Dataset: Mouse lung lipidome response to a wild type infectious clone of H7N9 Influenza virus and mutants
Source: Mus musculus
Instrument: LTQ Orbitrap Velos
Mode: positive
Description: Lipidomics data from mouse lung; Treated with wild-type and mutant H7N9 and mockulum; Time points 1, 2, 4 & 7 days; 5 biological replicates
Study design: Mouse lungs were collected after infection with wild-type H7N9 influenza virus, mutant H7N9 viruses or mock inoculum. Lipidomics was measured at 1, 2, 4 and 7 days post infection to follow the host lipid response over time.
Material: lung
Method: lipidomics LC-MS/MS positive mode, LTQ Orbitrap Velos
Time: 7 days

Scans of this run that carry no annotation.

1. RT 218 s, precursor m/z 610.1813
(356.0686,100)
(285.0082,94)
(221.0831,70)
(355.0680,69)
(149.0440,65)
(286.0084,53)
(299.0600,34)
(281.0495,33)
(300.0609,32)
(222.0833,32)
(401.9830,30)
(239.0934,26)
(282.0506,22)
(400.9816,18)
(419.9952,14)
(345.9760,14)
(150.0434,13)
(344.9748,12)
(266.9989,11)
(167.0541,10)
(267.9980,10)
(240.0948,9)

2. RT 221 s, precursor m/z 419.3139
(275.0881,100)
(127.0503,49)
(293.2175,40)
(401.2703,17)
(387.0736,12)
(148.9815,10)
(402.2910,9)
(361.1343,5)
(274.2950,5)
(315.0182,4)
(276.0807,4)
(358.9828,4)
(376.8107,3)
(320.9156,3)
(167.0869,3)
(383.0426,3)
(373.4484,3)
(356.0633,2)
(301.1048,2)
(388.0954,2)
(319.0623,2)
(405.1169,2)

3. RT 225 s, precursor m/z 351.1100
(333.1480,100)
(293.2540,16)
(315.2226,15)
(230.0317,14)
(333.9124,12)
(319.2249,12)
(307.1133,8)
(219.0547,8)
(161.1307,7)
(241.2388,7)
(205.1686,7)
(187.1269,6)
(306.2210,6)
(201.0754,5)
(217.1047,4)
(277.3025,4)
(305.3007,4)
(151.0352,3)
(136.1320,3)
(273.1318,3)
(207.2141,3)
(324.0686,2)

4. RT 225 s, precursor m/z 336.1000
(291.0379,100)
(259.0118,57)
(213.0510,54)
(204.1232,8)
(195.0403,5)
(165.0300,3)
(127.0152,2)
(273.0278,1)
(318.2314,1)
(317.2098,1)

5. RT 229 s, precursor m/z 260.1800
(201.0664,100)
(85.0873,16)
(242.1967,10)
(182.9620,8)
(243.2470,7)
(228.1767,6)
(215.2525,6)
(229.0620,6)
(225.1774,3)
(99.1300,3)
(201.9718,3)
(233.0915,2)
(144.0965,2)
(217.1145,1)
(137.1414,1)
(216.1072,1)

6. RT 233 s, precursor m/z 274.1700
(173.0794,100)
(128.0428,30)
(202.9966,28)
(242.1175,18)
(231.0751,16)
(147.0594,13)
(257.1811,6)
(199.1784,6)
(116.1259,4)
(256.1441,3)
(229.1450,3)
(185.1435,2)
(173.9283,2)
(239.0688,2)
(130.1050,2)
(242.9089,2)
(213.8553,2)

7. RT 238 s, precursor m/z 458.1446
(413.0911,100)
(395.2713,25)
(377.2360,24)
(307.0528,22)
(440.4166,20)
(345.2343,19)
(309.1312,17)
(441.4395,16)
(426.3395,7)
(414.1646,7)
(411.3447,6)
(363.3780,4)
(429.1439,3)
(253.2907,3)
(257.2629,3)
(341.3291,3)
(279.2655,3)
(381.1994,3)
(308.0715,3)
(429.8978,3)
(359.4123,3)
(439.6665,3)

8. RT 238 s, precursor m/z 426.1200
(277.0222,100)
(244.9964,20)
(199.0353,17)
(322.0792,2)
(259.0132,1)
(213.0508,1)
(181.0249,1)

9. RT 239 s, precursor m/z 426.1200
(276.9989,100)
(380.9773,69)
(322.0750,19)
(370.0193,8)
(325.0726,6)
(408.3904,5)
(363.2535,4)
(379.3656,3)
(345.3051,2)
(277.8456,2)
(409.3570,2)
(327.2250,2)
(331.2189,1)
(382.0055,1)

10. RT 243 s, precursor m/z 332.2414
(315.1607,100)
(273.1174,85)
(274.0804,74)
(144.9912,59)
(255.1260,46)
(84.9724,34)
(256.1933,32)
(297.1417,19)
(152.9911,18)
(288.1306,14)
(146.0653,13)
(316.0136,13)
(275.0373,12)
(171.1201,10)
(290.1835,10)
(301.2158,8)
(154.1091,8)
(189.1152,8)
(217.2205,7)
(85.9916,7)
(221.0962,7)
(172.1256,6)

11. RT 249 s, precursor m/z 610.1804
(355.0679,100)
(285.0081,30)
(221.0832,26)
(299.0602,17)
(281.0497,17)
(149.0441,15)
(239.0934,13)
(400.9823,11)
(415.0346,9)
(418.9918,7)
(425.3247,6)
(344.9739,4)
(266.9973,4)
(167.0544,2)
(225.0419,2)
(373.0796,2)
(268.9791,1)
(489.0538,1)
(359.0291,1)
(326.9649,1)
(184.0728,1)
(147.0653,1)

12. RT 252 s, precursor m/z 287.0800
(177.0324,100)
(269.0091,35)
(270.1777,13)
(255.1154,10)
(227.1161,9)
(242.1563,7)
(250.9294,6)
(243.1918,5)
(187.0868,5)
(203.0541,5)
(205.0629,5)
(215.9956,4)
(171.1196,3)
(245.0641,3)
(223.0382,3)
(213.0885,2)
(176.2284,2)
(113.0904,2)
(207.1611,2)
(241.1652,2)
(244.2358,2)
(192.9951,2)

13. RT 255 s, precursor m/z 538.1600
(149.0440,100)
(301.0569,97)
(299.0601,91)
(283.0467,75)
(281.0493,63)
(346.9724,44)
(300.0604,39)
(282.0498,27)
(417.0319,27)
(151.0408,26)
(167.0543,21)
(344.9730,18)
(361.0247,17)
(221.0831,16)
(150.0427,14)
(345.9742,12)
(223.0724,11)
(328.9641,10)
(225.0422,8)
(359.0260,7)
(147.0644,6)
(239.0917,6)

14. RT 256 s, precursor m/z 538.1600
(521.0502,100)
(505.0871,36)
(282.9828,11)
(280.9403,9)
(282.0836,4)
(504.2912,3)
(522.0795,3)
(519.5955,2)
(493.3267,2)
(475.2578,1)
(417.0907,1)
(506.4251,1)

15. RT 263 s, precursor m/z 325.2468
(290.1856,100)
(308.1632,77)
(307.2014,65)
(272.2317,28)
(273.1504,14)
(291.1232,14)
(247.0685,13)
(229.0340,11)
(255.1353,10)
(171.1550,8)
(293.0312,6)
(262.2413,5)
(308.8167,5)
(279.2804,5)
(289.3219,3)
(265.2434,3)
(237.1859,3)
(264.2281,2)
(175.0894,2)
(274.2338,2)
(197.0414,2)
(178.1315,2)

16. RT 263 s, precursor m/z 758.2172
(299.0602,100)
(281.0493,77)
(149.0441,77)
(359.0270,73)
(415.0356,51)
(355.0681,47)
(221.0831,45)
(341.0165,43)
(225.0420,32)
(184.0721,28)
(344.9765,22)
(429.0849,19)
(239.0931,18)
(167.0552,16)
(285.0087,15)
(404.7712,8)
(552.5084,6)
(418.2891,6)
(589.3722,6)
(134.1509,6)
(558.7217,6)
(435.9860,5)

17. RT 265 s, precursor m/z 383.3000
(325.2487,100)
(365.3429,43)
(338.2296,41)
(337.3071,20)
(366.3148,17)
(320.3633,10)
(323.0611,8)
(333.3818,8)
(104.1022,7)
(351.4125,6)
(282.8294,6)
(348.3275,6)
(342.0066,6)
(347.2329,5)
(267.2604,5)
(271.2075,5)
(175.1892,5)
(247.2885,5)
(355.3357,4)
(339.2415,4)
(277.3047,4)
(354.0077,4)

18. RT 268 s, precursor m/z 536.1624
(299.0602,100)
(281.0496,76)
(149.0440,55)
(415.0344,47)
(344.9743,23)
(359.0265,17)
(167.0544,13)
(221.0828,13)
(223.0622,11)
(341.0157,10)
(326.9633,6)
(239.0935,6)
(147.0648,5)
(225.0424,3)
(355.0668,3)
(283.0284,1)
(503.1046,1)
(297.0799,1)

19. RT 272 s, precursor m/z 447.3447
(289.0460,100)
(141.0713,83)
(431.1174,55)
(307.1494,33)
(99.0868,21)
(429.2191,20)
(85.1125,14)
(411.2898,8)
(430.0452,7)
(149.0427,6)
(384.4136,5)
(389.3907,4)
(366.1840,4)
(415.2723,4)
(402.3641,4)
(325.1895,3)
(343.1920,2)
(303.2863,2)
(438.7996,2)
(393.4249,2)
(175.1948,2)
(290.0135,2)

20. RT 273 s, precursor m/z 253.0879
(235.1206,100)
(217.1387,23)
(195.0821,21)
(207.2361,12)
(236.0320,11)
(193.1024,10)
(169.0773,9)
(211.1236,9)
(175.1298,8)
(109.1030,8)
(197.1037,7)
(177.0389,6)
(123.0905,6)
(161.1381,5)
(111.1013,5)
(189.1905,5)
(209.1425,5)
(221.1209,5)
(199.1835,5)
(149.0904,4)
(163.1978,3)
(232.9682,3)

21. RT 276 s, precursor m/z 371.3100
(259.1967,100)
(129.0272,36)
(241.1255,29)
(147.0204,21)
(329.0470,20)
(355.1346,16)
(353.2215,11)
(195.0119,5)
(111.1010,3)
(330.0298,3)
(310.8075,3)
(313.1838,3)
(295.0334,3)
(327.9950,3)
(237.2239,3)
(208.1195,3)
(312.0316,2)
(335.2927,2)
(326.3389,2)
(296.8735,1)
(239.1478,1)
(133.0738,1)

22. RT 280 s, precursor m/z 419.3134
(275.0850,100)
(127.0320,50)
(293.2502,30)
(401.2337,20)
(149.0136,14)
(387.3082,10)
(356.1878,9)
(374.2744,8)
(402.1947,6)
(361.2539,5)
(265.3207,5)
(342.1338,3)
(338.2394,3)
(340.0094,3)
(246.2432,2)
(297.9583,2)
(378.8239,2)
(357.3878,2)
(384.4752,2)
(331.0902,2)
(376.9976,2)
(141.1551,2)

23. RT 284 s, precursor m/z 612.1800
(357.0656,100)
(355.0676,56)
(356.0681,36)
(221.0824,34)
(285.0085,33)
(287.0049,30)
(149.0439,27)
(299.0605,21)
(402.9781,18)
(239.0943,18)
(281.0484,16)
(301.0576,13)
(286.0085,10)
(223.0791,10)
(151.0402,8)
(300.0593,7)
(283.0462,7)
(417.0266,7)
(268.9930,6)
(346.9705,6)
(420.9922,6)
(282.0504,6)

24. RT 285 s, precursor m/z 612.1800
(356.9888,100)
(355.0148,52)
(356.0203,42)
(595.1559,11)
(579.1545,10)
(594.3192,9)
(427.3882,8)
(373.1359,8)
(281.0371,5)
(221.0555,5)
(371.0754,4)
(580.1446,3)
(268.9196,3)
(283.0688,3)
(223.0431,3)
(491.0861,3)
(567.3837,3)
(372.1275,2)
(490.3532,2)
(222.0232,2)
(526.3648,2)
(593.3345,2)

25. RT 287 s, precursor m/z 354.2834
(103.0091,100)
(175.0274,65)
(337.2379,35)
(309.1870,21)
(336.3008,13)
(319.3506,7)
(267.0424,4)
(291.0615,3)
(310.3454,3)
(295.3616,3)
(318.2512,2)
(301.2066,2)
(308.2782,2)
(313.1010,2)
(280.2067,1)
(101.1085,1)
(296.2664,1)
(192.1850,1)
(259.1519,1)
(245.0054,1)
(322.9945,1)
(284.1436,1)

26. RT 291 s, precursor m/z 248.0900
(205.0346,100)
(231.1246,47)
(230.1545,39)
(204.1187,34)
(192.1671,18)
(205.9307,12)
(135.0970,11)
(83.0362,7)
(154.1209,6)
(125.1148,6)
(220.1888,5)
(187.9272,5)
(174.1296,5)
(213.1517,4)
(162.1368,4)
(232.1119,4)
(158.0240,4)
(121.9974,3)
(136.1351,3)
(202.0291,2)

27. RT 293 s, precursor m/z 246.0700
(203.0312,100)
(246.0733,62)
(186.0524,14)
(201.0156,8)
(158.0213,6)

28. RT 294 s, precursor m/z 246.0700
(203.0186,100)
(228.1274,14)
(229.1047,12)
(186.1320,4)
(202.1320,3)
(211.1341,3)
(189.0178,1)
(141.1660,1)
(210.0555,1)
(160.1433,1)

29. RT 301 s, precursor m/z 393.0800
(337.0219,100)
(393.0844,42)
(163.0145,11)
(239.0454,7)
(151.0146,7)
(175.0147,6)
(155.0094,5)
(141.0690,4)
(98.9836,4)
(227.0450,3)
(159.0798,2)
(181.0251,2)
(260.9915,1)
(243.0754,1)
(254.9814,1)

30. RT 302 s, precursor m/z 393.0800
(336.9991,100)
(154.9610,14)
(375.0816,12)
(281.1678,3)
(348.2300,3)
(376.0271,3)
(361.1989,3)
(357.2630,2)
(148.9689,2)
(98.9049,1)
(149.9713,1)
(337.9151,1)
(333.3253,1)
(316.0143,1)
(351.1551,1)
(151.1056,1)
(348.9923,1)
(280.0062,1)
(97.0752,1)
(113.0507,1)
(123.0773,1)

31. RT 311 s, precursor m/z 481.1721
(425.1374,100)
(463.1864,39)
(437.3583,17)
(449.2612,8)
(369.2227,7)
(464.3167,7)
(421.1779,7)
(436.2243,6)
(360.3534,6)
(417.2716,5)
(445.3517,5)
(425.9342,4)
(427.1107,4)
(451.2958,4)
(393.4049,4)
(339.2934,4)
(377.3955,4)
(407.2936,3)
(338.1480,3)
(418.3625,3)
(265.1136,3)
(421.9110,3)

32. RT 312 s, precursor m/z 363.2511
(247.0076,100)
(345.1857,44)
(99.0692,39)
(148.9491,26)
(265.1522,21)
(327.2083,11)
(318.0858,9)
(331.2300,9)
(300.0990,7)
(346.1978,6)
(328.2835,5)
(303.0530,4)
(207.1818,3)
(259.1532,3)
(305.1520,3)
(317.1595,2)
(211.1665,2)
(288.1241,2)
(287.1671,2)
(263.0526,2)
(319.0721,2)
(223.0156,2)

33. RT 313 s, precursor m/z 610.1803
(355.0679,100)
(285.0079,29)
(221.0831,25)
(299.0601,19)
(149.0440,17)
(281.0497,15)
(400.9827,12)
(239.0933,11)
(425.3237,10)
(415.0342,8)
(418.9929,6)
(344.9737,5)
(266.9969,4)
(167.0545,3)
(225.0404,2)
(268.9776,2)
(373.0779,1)
(326.9630,1)

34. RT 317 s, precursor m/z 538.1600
(301.0572,100)
(149.0441,96)
(417.0326,91)
(299.0599,87)
(283.0468,80)
(281.0496,67)
(300.0605,37)
(346.9735,32)
(282.0499,27)
(151.0408,26)
(167.0545,19)
(361.0240,18)
(150.0432,13)
(223.0620,11)
(415.0345,11)
(416.0338,10)
(328.9608,10)
(221.0816,9)
(344.9733,9)
(343.0126,9)
(225.0594,8)
(347.2903,7)

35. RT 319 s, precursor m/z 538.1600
(521.1138,100)
(505.1270,39)
(520.4426,15)
(282.9819,10)
(281.0503,7)
(504.3715,4)
(521.9274,4)
(282.0458,3)
(506.1017,3)
(475.2148,2)
(503.4509,1)
(347.2423,1)

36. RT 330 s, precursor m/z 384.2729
(163.1270,100)
(181.1149,31)
(187.1288,29)
(85.0665,29)
(325.2611,28)
(205.1777,28)
(307.2596,28)
(339.2042,20)
(337.2339,15)
(144.9749,14)
(177.1641,14)
(175.1293,12)
(223.1671,11)
(103.1248,11)
(366.4482,11)
(367.3151,9)
(157.1040,7)
(213.1383,6)
(321.3208,6)
(135.1455,6)
(137.1133,5)
(161.1236,5)

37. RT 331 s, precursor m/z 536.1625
(299.0605,100)
(281.0499,79)
(149.0442,57)
(415.0349,46)
(344.9749,24)
(359.0271,15)
(167.0547,13)
(221.0832,12)
(341.0166,11)
(223.0626,10)
(239.0931,5)
(326.9633,5)
(225.0418,4)
(147.0648,3)
(355.0659,2)
(503.1049,2)
(297.0788,2)
(283.0277,1)

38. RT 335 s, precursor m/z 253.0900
(235.1398,100)
(211.0619,18)
(195.1061,15)
(217.1526,13)
(225.2247,13)
(197.1186,6)
(59.0409,6)
(126.9600,6)
(192.9069,5)
(155.0052,5)
(169.0300,4)
(151.1395,4)
(121.1429,4)
(209.0468,4)
(134.0266,4)
(143.0743,3)
(179.1652,3)
(226.2094,3)
(167.0620,3)
(194.0458,2)
(221.1554,2)
(176.8941,2)

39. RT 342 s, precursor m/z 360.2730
(301.1046,100)
(283.1309,44)
(144.9875,32)
(315.0995,30)
(85.0842,25)
(342.1443,22)
(297.2119,21)
(343.1539,19)
(181.1310,16)
(199.1285,10)
(163.0771,5)
(103.0835,4)
(301.9848,4)
(328.1472,4)
(325.2125,3)
(227.0433,3)
(281.1638,3)
(322.1121,3)
(284.0083,2)
(204.0903,2)
(95.1166,2)
(318.3117,2)

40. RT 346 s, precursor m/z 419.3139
(275.0611,100)
(127.0840,61)
(293.1340,34)
(401.2118,23)
(148.9927,14)
(402.2911,10)
(374.2224,8)
(387.2055,7)
(359.3289,6)
(261.1381,5)
(377.8447,5)
(376.2444,4)
(383.0475,4)
(383.9710,4)
(289.0339,3)
(321.2320,3)
(356.2107,3)
(391.3354,2)
(360.1212,2)
(298.7734,2)
(338.1198,2)
(266.0477,2)

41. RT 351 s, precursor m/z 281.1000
(263.2972,100)
(245.2259,24)
(235.1263,16)
(263.9641,11)
(222.9459,11)
(207.1559,10)
(249.0673,8)
(253.1352,8)
(139.1671,7)
(217.2180,4)
(175.1455,4)
(185.1891,3)
(169.1822,3)
(155.1655,3)
(231.2888,3)
(205.1721,3)
(149.0998,3)
(180.9204,3)
(127.1437,3)
(147.1099,3)
(209.1623,3)
(121.1546,3)

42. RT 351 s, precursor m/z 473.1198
(195.0348,100)
(279.0919,63)
(116.9675,39)
(409.1729,2)
(353.8400,1)
(460.2679,1)
(147.0565,1)
(305.9387,1)
(244.7782,1)
(118.9825,1)

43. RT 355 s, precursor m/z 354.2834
(103.0708,100)
(175.0641,69)
(337.2384,33)
(336.3519,15)
(309.2879,4)
(319.3540,2)
(291.2200,2)
(175.8520,1)

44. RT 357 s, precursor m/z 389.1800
(111.1204,100)
(371.3246,80)
(344.2427,35)
(372.2944,30)
(357.3022,30)
(353.3408,18)
(167.0542,14)
(326.3003,14)
(279.2173,12)
(288.2051,8)
(343.3042,7)
(226.2819,7)
(295.1500,6)
(331.1924,6)
(149.0131,6)
(247.1851,5)
(97.1288,5)
(163.0864,4)
(283.1883,4)
(375.9333,4)
(100.0663,4)
(311.0681,4)

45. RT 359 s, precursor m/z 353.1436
(280.0526,100)
(335.2684,92)
(334.2731,28)
(279.0573,27)
(317.2092,25)
(321.1510,16)
(289.2089,15)
(307.2462,15)
(308.2032,14)
(293.2209,12)
(123.0114,12)
(295.1013,10)
(207.2033,9)
(290.2062,8)
(97.1268,8)
(325.2700,7)
(165.1264,6)
(95.0882,6)
(233.1084,6)
(219.1592,6)
(311.1318,6)
(280.8920,6)

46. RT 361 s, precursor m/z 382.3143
(103.0449,100)
(364.1984,69)
(337.2285,50)
(365.3238,45)
(174.9915,33)
(323.2214,21)
(347.2425,16)
(319.1022,12)
(346.1766,12)
(305.0235,9)
(283.1444,8)
(301.3351,8)
(338.4143,7)
(324.9911,6)
(294.1330,6)
(322.1951,6)
(315.9733,5)
(320.1425,5)
(168.2186,5)
(289.0934,5)
(350.1223,5)
(333.3467,4)

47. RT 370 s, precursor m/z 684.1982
(359.0268,100)
(341.0163,74)
(355.0681,68)
(221.0829,42)
(149.0442,31)
(225.0415,30)
(429.0866,30)
(285.0082,27)
(239.0935,19)
(299.0604,17)
(400.9832,15)
(281.0497,10)
(167.0548,7)
(223.0628,6)
(475.0000,5)
(418.9937,5)
(344.9811,3)
(415.0360,3)
(438.2399,2)
(177.0532,2)
(324.9795,2)
(328.7728,2)

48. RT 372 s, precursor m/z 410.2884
(393.3568,100)
(189.2230,89)
(392.3063,84)
(365.3292,77)
(351.2087,30)
(347.2427,19)
(145.1253,17)
(369.1488,16)
(374.2230,16)
(165.1720,14)
(97.1363,14)
(123.0809,14)
(329.3722,14)
(378.2611,13)
(121.0916,13)
(350.2391,13)
(213.0738,12)
(141.1152,11)
(187.1485,11)
(325.1299,10)
(108.9750,10)
(156.9753,9)

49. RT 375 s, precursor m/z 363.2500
(247.0370,100)
(345.2273,66)
(99.1115,51)
(265.1911,29)
(148.9868,19)
(318.1733,11)
(346.2881,8)
(331.3315,8)
(289.2615,6)
(299.2464,6)
(219.1157,6)
(327.2500,5)
(273.1093,4)
(195.1620,4)
(304.3513,4)
(303.1268,3)
(173.1436,3)
(317.3503,3)
(321.2774,3)
(300.1662,3)
(282.1621,3)
(309.9536,3)

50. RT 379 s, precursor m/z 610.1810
(355.0679,100)
(285.0081,31)
(221.0831,26)
(299.0604,19)
(281.0496,16)
(149.0439,15)
(239.0937,14)
(400.9819,10)
(425.3239,10)
(415.0343,10)
(418.9926,7)
(344.9742,4)
(167.0548,4)
(266.9976,4)
(225.0407,3)
(489.0541,2)
(326.9649,2)
(373.0767,1)
(359.0267,1)
(268.9769,1)
(339.0360,1)

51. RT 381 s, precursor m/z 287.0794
(176.9734,100)
(269.1906,36)
(270.2374,22)
(227.0428,13)
(245.1864,7)
(242.1143,6)
(229.1856,6)
(255.0922,6)
(231.1260,5)
(243.0312,5)
(186.9973,5)
(188.9742,4)
(205.0779,4)
(251.1495,3)
(248.9429,3)
(257.9823,3)
(209.1372,3)
(241.2784,3)
(244.1617,3)
(175.1711,3)
(224.9347,3)
(212.0113,3)

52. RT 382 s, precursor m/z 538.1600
(149.0440,100)
(301.0572,87)
(299.0602,82)
(283.0470,66)
(281.0495,64)
(300.0609,38)
(346.9719,36)
(151.0406,32)
(417.0321,28)
(282.0499,27)
(167.0545,21)
(344.9747,19)
(345.9744,14)
(221.0816,14)
(328.9613,11)
(361.0259,11)
(223.0643,11)
(343.0140,11)
(225.0430,9)
(150.0423,8)
(147.0642,7)
(419.8513,7)

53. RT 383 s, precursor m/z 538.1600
(521.1276,100)
(505.1253,37)
(283.0850,13)
(281.0242,10)
(520.0274,9)
(493.3989,3)
(282.0375,3)
(465.2272,3)
(433.2559,2)
(475.4503,2)
(506.2361,2)
(397.3748,2)
(503.7438,2)
(522.1402,1)
(341.3217,1)
(223.0340,1)
(457.3358,1)
(440.3698,1)

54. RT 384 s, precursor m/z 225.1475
(207.1096,100)
(151.1201,23)
(179.1918,19)
(153.1074,18)
(189.1888,15)
(193.1286,14)
(197.2079,11)
(165.1215,8)
(109.0380,8)
(207.7926,6)
(99.1352,6)
(183.1644,6)
(169.0543,6)
(111.0712,4)
(135.1790,4)
(137.0781,4)
(183.9733,3)
(119.0530,3)
(141.1010,2)
(168.2106,2)
(149.1443,2)
(147.0953,2)

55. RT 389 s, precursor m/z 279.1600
(205.0411,100)
(261.1794,33)
(149.0373,28)
(243.2600,9)
(167.0793,6)
(163.1454,5)
(221.1440,5)
(233.2224,5)
(262.0337,5)
(219.2716,4)
(251.2599,3)
(205.8746,3)
(223.2039,3)
(123.0184,3)
(169.0933,3)
(237.9096,3)
(181.2180,3)
(209.2160,2)
(151.1556,2)
(247.2798,2)
(179.0573,2)
(135.1468,2)

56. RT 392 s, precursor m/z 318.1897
(301.1597,100)
(113.0384,17)
(300.3244,13)
(273.2400,8)
(255.1812,8)
(301.8954,3)
(274.2664,3)
(276.8209,3)
(155.1113,2)
(97.1087,2)
(220.0910,2)
(237.2322,2)
(209.2208,1)
(225.1964,1)
(261.1332,1)
(286.3106,1)
(215.2372,1)
(282.1564,1)
(260.2699,1)
(241.1653,1)
(280.1196,1)
(187.1418,1)

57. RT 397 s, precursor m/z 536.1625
(299.0601,100)
(281.0496,74)
(149.0440,57)
(415.0343,46)
(344.9742,23)
(359.0263,16)
(221.0829,13)
(167.0543,12)
(223.0620,10)
(341.0158,9)
(326.9642,6)
(239.0934,5)
(225.0417,4)
(147.0647,4)
(355.0683,3)
(184.0723,2)
(503.0985,2)
(297.0823,1)
(104.1064,1)
(100.1114,1)

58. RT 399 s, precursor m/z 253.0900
(235.1862,100)
(210.9680,41)
(195.0822,31)
(217.2283,22)
(207.2296,14)
(137.1000,10)
(197.1415,10)
(236.2257,9)
(193.2095,7)
(211.9058,6)
(179.1340,5)
(189.1473,5)
(209.0604,5)
(169.0012,4)
(97.0991,4)
(175.1426,4)
(135.1231,4)
(177.0732,4)
(225.1137,4)
(103.0952,3)
(123.0948,3)
(121.1220,3)

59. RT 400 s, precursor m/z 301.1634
(240.2308,100)
(109.1010,9)
(251.0307,6)
(283.2034,5)
(283.0760,4)
(299.1092,4)
(145.1003,4)
(131.0847,3)
(159.1161,3)
(265.1951,3)
(181.0995,3)
(187.1479,3)
(175.8078,3)
(117.0696,3)
(149.1950,3)
(237.2367,3)
(237.1414,2)
(194.8403,2)
(126.9734,2)
(183.1174,2)
(106.1391,2)

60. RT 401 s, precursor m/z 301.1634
(240.2274,100)
(283.0514,51)
(284.1625,23)
(256.1246,15)
(241.2603,11)
(257.0636,8)
(265.2583,7)
(227.2516,7)
(255.2869,6)
(269.1382,6)
(258.8836,6)
(190.9284,4)
(161.1444,4)
(217.1297,4)
(259.9336,4)
(109.0869,3)
(274.9431,3)
(273.2686,3)
(187.0457,3)
(239.1811,3)
(178.0005,3)
(189.1790,3)
